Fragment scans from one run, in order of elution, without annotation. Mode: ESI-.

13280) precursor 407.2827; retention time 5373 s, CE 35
343.312;6, 389.350;100.

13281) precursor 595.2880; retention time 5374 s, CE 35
243.109;87, 317.262;15, 413.372;73, 416.144;18, 431.234;100, 531.100;60, 550.337;60, 559.172;21, 576.737;35, 577.370;25.

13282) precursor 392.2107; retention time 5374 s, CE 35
276.195;35, 277.191;86, 278.146;100.

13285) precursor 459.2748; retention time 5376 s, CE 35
145.040;100, 310.783;3, 413.205;5, 415.456;7, 423.470;3, 441.192;17, 442.061;4, 453.374;2.

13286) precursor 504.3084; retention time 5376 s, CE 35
307.318;100, 468.266;3.

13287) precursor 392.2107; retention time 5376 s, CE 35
276.160;29, 277.197;60, 278.157;100, 279.305;4.

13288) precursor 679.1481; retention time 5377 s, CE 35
266.068;3, 358.170;3, 491.412;4, 602.505;2, 610.677;3, 621.363;3, 635.343;100, 648.975;7, 650.982;2, 661.048;8.

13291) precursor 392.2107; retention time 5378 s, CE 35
276.189;100, 277.213;29.

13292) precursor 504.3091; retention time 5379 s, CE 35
196.040;42, 214.172;70, 435.848;27, 443.236;49, 447.474;26, 458.071;58, 459.693;92, 460.562;80, 468.173;100, 474.469;29.

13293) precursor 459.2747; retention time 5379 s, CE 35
145.018;100, 295.253;3, 313.331;13, 413.207;5, 415.205;7, 423.414;5, 441.358;17.

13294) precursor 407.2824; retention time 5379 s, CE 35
343.373;5, 389.362;100.

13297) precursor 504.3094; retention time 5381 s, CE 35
196.155;100, 214.054;73, 431.231;36, 442.734;53, 443.524;38, 458.167;43, 459.502;90, 460.501;42, 468.409;50, 485.706;60.

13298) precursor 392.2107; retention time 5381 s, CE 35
276.192;100, 277.185;24.

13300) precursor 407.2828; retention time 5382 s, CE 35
329.286;2, 343.366;6, 389.421;100.

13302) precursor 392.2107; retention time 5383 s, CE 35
276.164;100, 277.154;30.

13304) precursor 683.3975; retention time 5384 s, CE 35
277.328;100, 405.211;54, 423.243;82, 458.149;12, 513.259;10, 521.649;14, 599.328;11, 660.047;10, 664.940;23, 665.651;25.

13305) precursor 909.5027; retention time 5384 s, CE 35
371.321;17, 613.557;59, 744.849;40, 748.240;29, 824.986;86, 844.437;56, 847.279;69, 849.797;23, 865.028;56, 891.335;100.

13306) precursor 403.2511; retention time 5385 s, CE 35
153.089;17, 195.119;6, 301.281;8, 339.315;62, 357.074;100, 359.273;21, 382.981;18, 384.800;32, 385.412;72, 388.951;10.

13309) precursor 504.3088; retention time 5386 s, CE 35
307.295;100, 308.363;36.

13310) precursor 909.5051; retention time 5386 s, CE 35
296.279;24, 659.836;35, 762.503;32, 779.368;21, 803.471;31, 845.143;80, 846.897;31, 865.578;64, 891.920;100, 896.482;14.

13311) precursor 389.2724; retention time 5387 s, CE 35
343.016;6, 345.202;2, 371.409;100, 372.302;12, 373.314;11, 374.340;2.

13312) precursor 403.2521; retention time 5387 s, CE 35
153.014;35, 221.116;11, 241.072;20, 249.094;18, 339.202;100, 357.160;67, 358.287;19, 359.277;16, 367.303;31, 384.805;37.

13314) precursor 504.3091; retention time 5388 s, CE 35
307.331;100, 308.303;39, 459.286;2.

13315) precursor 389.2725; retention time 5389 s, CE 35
343.175;4, 371.348;100, 372.333;9, 373.271;18.

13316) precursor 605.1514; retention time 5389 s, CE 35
269.053;100, 310.979;7, 443.298;9, 473.255;31, 545.284;31, 561.293;6, 563.159;64, 586.390;8, 587.231;4, 588.452;4.

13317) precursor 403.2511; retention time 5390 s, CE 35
153.070;10, 263.181;8, 317.263;7, 318.380;6, 339.357;67, 357.074;49, 359.214;9, 367.083;10, 385.281;100, 387.447;36.

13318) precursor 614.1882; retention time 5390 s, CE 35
202.079;12, 273.964;11, 293.330;10, 297.307;12, 311.376;100, 312.164;8, 445.244;7, 567.490;23, 570.436;8, 575.511;10.

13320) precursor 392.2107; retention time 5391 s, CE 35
276.175;100, 345.243;3.

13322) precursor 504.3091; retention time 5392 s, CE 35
214.133;3, 307.299;100, 308.359;54.

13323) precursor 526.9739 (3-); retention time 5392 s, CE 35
225.183;21, 441.371;17, 443.164;67, 462.998;38, 483.432;15, 499.347;12, 509.243;100, 510.398;45, 512.369;14, 512.977;12.

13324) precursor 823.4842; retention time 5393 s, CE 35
269.050;100, 270.214;11, 443.422;26, 563.465;44, 671.948;9, 691.424;46, 776.459;11, 778.969;11, 779.578;18, 805.201;33.

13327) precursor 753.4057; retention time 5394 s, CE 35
221.110;4, 239.188;4, 457.273;9, 475.489;7, 689.344;8, 707.431;100, 708.102;4, 709.506;12, 710.189;3, 735.336;5.

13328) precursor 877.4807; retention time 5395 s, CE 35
418.836;11, 593.604;16, 607.519;18, 785.988;9, 793.417;10, 809.614;13, 813.097;49, 831.372;66, 841.685;12, 859.345;100.

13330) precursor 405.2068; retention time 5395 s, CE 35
163.036;14, 289.225;20, 299.236;45, 333.178;18, 334.170;15, 349.353;45, 361.292;100, 376.347;14, 377.384;32, 387.319;84.

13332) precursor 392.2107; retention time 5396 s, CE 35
276.171;100, 345.247;3.

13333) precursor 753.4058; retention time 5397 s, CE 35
221.078;10, 249.295;8, 253.129;5, 457.249;21, 475.256;10, 529.372;5, 689.288;6, 707.486;100, 709.453;5, 735.525;4.

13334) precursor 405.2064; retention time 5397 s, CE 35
144.945;18, 289.140;26, 299.195;61, 311.300;18, 333.301;19, 349.284;70, 359.313;18, 361.329;100, 377.412;36, 387.294;92.

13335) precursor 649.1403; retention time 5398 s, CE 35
388.155;6, 521.298;5, 527.267;5, 571.529;8, 603.255;6, 605.247;100, 606.024;13, 607.871;5, 630.363;6, 631.423;16.

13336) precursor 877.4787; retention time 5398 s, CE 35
633.289;14, 748.806;12, 779.789;18, 784.776;22, 813.103;100, 815.430;25, 817.329;18, 831.428;62, 833.237;18, 858.814;14.

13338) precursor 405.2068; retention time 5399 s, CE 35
289.175;24, 299.202;46, 307.250;19, 311.318;17, 333.162;30, 349.270;70, 361.372;100, 376.292;19, 377.288;44, 387.360;61.

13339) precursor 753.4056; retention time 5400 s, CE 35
221.127;5, 249.243;13, 253.163;3, 457.149;11, 475.333;12, 689.348;14, 707.408;100.

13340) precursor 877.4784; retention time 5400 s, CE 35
561.191;20, 577.062;11, 659.419;11, 781.898;15, 803.152;18, 812.924;51, 831.312;77, 833.244;33, 841.427;11, 859.621;100.

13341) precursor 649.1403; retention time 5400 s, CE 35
300.961;5, 460.562;5, 565.237;5, 581.552;8, 603.484;9, 604.575;15, 605.278;100, 612.501;9, 630.985;13, 631.892;5.

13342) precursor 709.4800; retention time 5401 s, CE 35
279.345;100, 280.337;28, 447.344;13, 448.304;4, 692.467;3.

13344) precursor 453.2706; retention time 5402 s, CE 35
407.364;100, 435.135;5.

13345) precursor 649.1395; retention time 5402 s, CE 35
386.285;7, 413.101;5, 481.309;4, 565.506;6, 599.362;6, 603.466;5, 604.520;8, 605.325;100, 630.676;8, 631.504;19.

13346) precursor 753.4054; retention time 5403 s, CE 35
221.167;7, 222.177;5, 457.307;11, 458.404;14, 475.370;5, 476.562;4, 573.272;4, 690.618;8, 707.840;40, 708.663;100.

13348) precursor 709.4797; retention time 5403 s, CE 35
279.285;100, 280.332;27, 447.272;15, 448.245;5, 692.692;2.

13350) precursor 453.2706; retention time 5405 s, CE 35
407.347;100, 434.989;3.

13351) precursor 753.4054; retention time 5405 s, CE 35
249.256;18, 253.209;7, 253.981;12, 458.309;19, 475.351;12, 692.651;7, 697.854;9, 708.153;97, 708.754;100, 736.157;13.

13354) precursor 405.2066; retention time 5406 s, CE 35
299.257;53, 300.283;44, 333.160;52, 349.216;55, 350.328;46, 361.205;100, 362.390;86, 377.305;42, 387.315;64, 388.254;65.

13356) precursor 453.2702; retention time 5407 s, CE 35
407.368;100, 435.096;5.

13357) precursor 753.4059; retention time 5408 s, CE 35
221.012;3, 221.964;8, 253.317;4, 458.019;7, 475.740;5, 476.526;3, 667.809;4, 686.324;3, 690.672;6, 708.346;100.

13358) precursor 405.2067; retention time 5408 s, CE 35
163.041;29, 290.186;34, 305.184;28, 334.208;33, 350.382;58, 361.253;41, 362.366;100, 377.336;37, 378.353;58, 388.379;73.

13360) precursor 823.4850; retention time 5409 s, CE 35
269.028;100, 546.170;21, 556.187;16, 563.249;15, 569.574;19, 585.343;17, 612.251;15, 673.443;15, 747.808;32, 778.988;26.

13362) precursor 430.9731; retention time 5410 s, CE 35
145.043;23, 169.027;52, 281.061;100, 341.202;9, 371.078;10, 385.218;25, 389.346;8, 412.357;18, 413.168;12, 414.240;8.

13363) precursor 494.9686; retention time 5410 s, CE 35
431.067;100, 456.373;3, 458.293;2.

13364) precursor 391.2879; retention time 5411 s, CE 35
276.215;98, 294.289;2, 327.320;11, 345.161;100, 346.043;2, 372.696;4, 373.372;27, 374.421;3.

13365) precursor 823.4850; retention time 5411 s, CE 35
269.065;100, 450.467;24, 563.490;52, 623.430;18, 687.680;15, 723.053;17, 777.406;36, 779.259;19, 802.940;12, 803.943;15.

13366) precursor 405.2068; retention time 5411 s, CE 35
299.226;54, 300.315;45, 332.970;38, 349.382;53, 350.333;94, 361.319;83, 362.398;96, 377.309;51, 387.366;71, 388.359;100.

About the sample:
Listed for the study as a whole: Petroselinum crispum, blank sample
MS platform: LTQ-FT (Thermo Fisher Scientific)
Sample: tissue: shoot; organism: Petroselinum crispum; treatment: cultivation shelf grown
Study: LC-MS analysis of parsley
